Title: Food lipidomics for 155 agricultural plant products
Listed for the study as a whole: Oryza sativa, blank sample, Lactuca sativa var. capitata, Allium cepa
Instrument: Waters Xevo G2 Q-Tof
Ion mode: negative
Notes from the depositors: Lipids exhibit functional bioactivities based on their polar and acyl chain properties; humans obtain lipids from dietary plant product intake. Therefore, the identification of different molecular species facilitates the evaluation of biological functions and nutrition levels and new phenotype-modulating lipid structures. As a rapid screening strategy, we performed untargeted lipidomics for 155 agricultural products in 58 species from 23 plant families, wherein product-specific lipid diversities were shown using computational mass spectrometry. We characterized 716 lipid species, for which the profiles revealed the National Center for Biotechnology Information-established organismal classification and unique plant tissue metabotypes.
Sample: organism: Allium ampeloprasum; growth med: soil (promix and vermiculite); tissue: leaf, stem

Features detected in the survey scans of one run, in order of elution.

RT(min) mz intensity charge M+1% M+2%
12.70 729.424 2.0e2 - - -
12.72 146.961 3.8e2 - - -
12.72 769.432 2.8e2 - - -
12.72 221.846 2.2e2 - - -
12.73 197.807 2.3e2 - - -
12.73 672.472 5.1e2 - - -
12.73 157.931 2.6e2 - - -
12.73 870.633 2.2e2 - - -
12.73 174.954 2.5e2 - - -
12.73 124.053 2.4e2 - - -
12.74 261.894 4.2e2 - - -
12.74 324.715 2.7e2 - - -
12.74 142.885 2.8e2 - - -
12.75 226.903 2.6e2 - - -
12.75 318.718 2.3e2 - - -
12.75 691.440 3.8e2 - - -
12.75 160.839 3.0e2 - - -
12.75 174.958 2.3e2 - - -
12.76 696.474 4.4e2 - - -
12.76 160.892 2.5e2 - - -
12.76 221.845 5.5e2 - - -
12.76 148.050 3.4e2 - - -
12.76 693.450 5.9e2 - - -
12.77 320.718 5.3e2 - - -
12.77 698.488 2.3e2 - - -
12.77 195.812 2.1e2 - - -
12.78 693.433 2.9e2 - - -
12.78 195.805 4.7e2 - - -
12.78 318.712 2.3e2 - - -
12.79 322.714 6.0e2 - - -
12.79 324.712 3.3e2 - - -
12.79 130.039 2.4e2 - - -
12.79 123.053 3.6e2 - - -
12.80 219.847 5.0e2 - - -
12.80 221.841 4.6e2 - - -
12.80 169.879 2.7e2 - - -
12.80 146.938 6.7e2 - - -
12.80 187.861 2.1e2 - - -
12.81 144.880 6.3e2 - - -
12.81 693.457 4.9e2 - - -
12.81 146.877 3.0e2 - - -
12.81 162.837 5.4e2 - - -
12.81 697.482 4.5e2 - - -
12.82 693.441 4.4e2 - - -
12.83 137.009 3.2e2 - - -
12.83 673.486 3.0e2 - - -
12.83 216.880 2.1e2 - - -
12.84 100.931 3.8e2 - - -
12.84 693.460 4.6e2 - - -
12.84 257.824 2.2e2 - - -
12.86 160.841 4.4e2 - - -
12.86 324.717 2.3e2 - - -
12.86 106.040 2.3e2 - - -
12.87 127.051 2.7e2 - - -
12.87 158.973 2.4e2 - - -
12.87 162.843 2.3e2 - - -
12.87 696.473 6.4e2 - - -
12.87 825.412 3.3e2 - - -
12.88 180.910 2.2e2 - - -
12.89 142.880 2.4e2 - - -
12.89 261.889 2.2e2 - - -
12.90 123.058 2.1e2 - - -
12.91 158.976 3.4e2 - - -
12.91 322.715 7.1e2 - - -
12.91 144.882 3.1e2 - - -
12.91 691.425 2.2e2 - - -
12.92 146.968 5.1e2 - - -
12.93 320.715 6.0e2 - - -
12.93 693.454 3.9e2 - - -
12.93 219.849 4.0e2 - - -
12.94 320.718 4.2e2 - - -
12.94 670.453 2.4e2 - - -
12.94 671.466 7.7e2 - - -
12.94 324.887 4.9e2 - - -
12.95 304.911 3.9e2 - - -
12.95 124.050 1.9e2 - - -
12.95 100.932 4.3e2 - - -
12.95 696.459 4.2e2 - - -
12.95 146.964 2.4e2 - - -
12.96 322.718 6.9e2 - - -
12.97 182.839 2.9e2 - - -
12.97 318.931 2.9e2 - - -
12.97 697.489 2.4e2 - - -
12.97 363.953 1.9e2 - - -
12.98 324.712 3.4e2 - - -
12.98 219.847 3.1e2 - - -
12.99 130.964 4.6e2 - - -
13.00 221.844 2.6e2 - - -
13.00 130.041 2.2e2 - - -
13.00 670.465 1.9e2 - - -
13.00 321.902 1.9e2 - - -
13.00 695.482 3.9e2 - - -
13.00 180.924 2.9e2 - - -
13.00 134.038 2.0e2 - - -
13.01 187.861 2.6e2 - - -
13.01 170.873 3.8e2 - - -
13.02 180.900 4.5e2 - - -
13.02 210.951 4.2e2 - - -
13.02 146.938 3.7e2 - - -
13.02 106.040 2.7e2 - - -
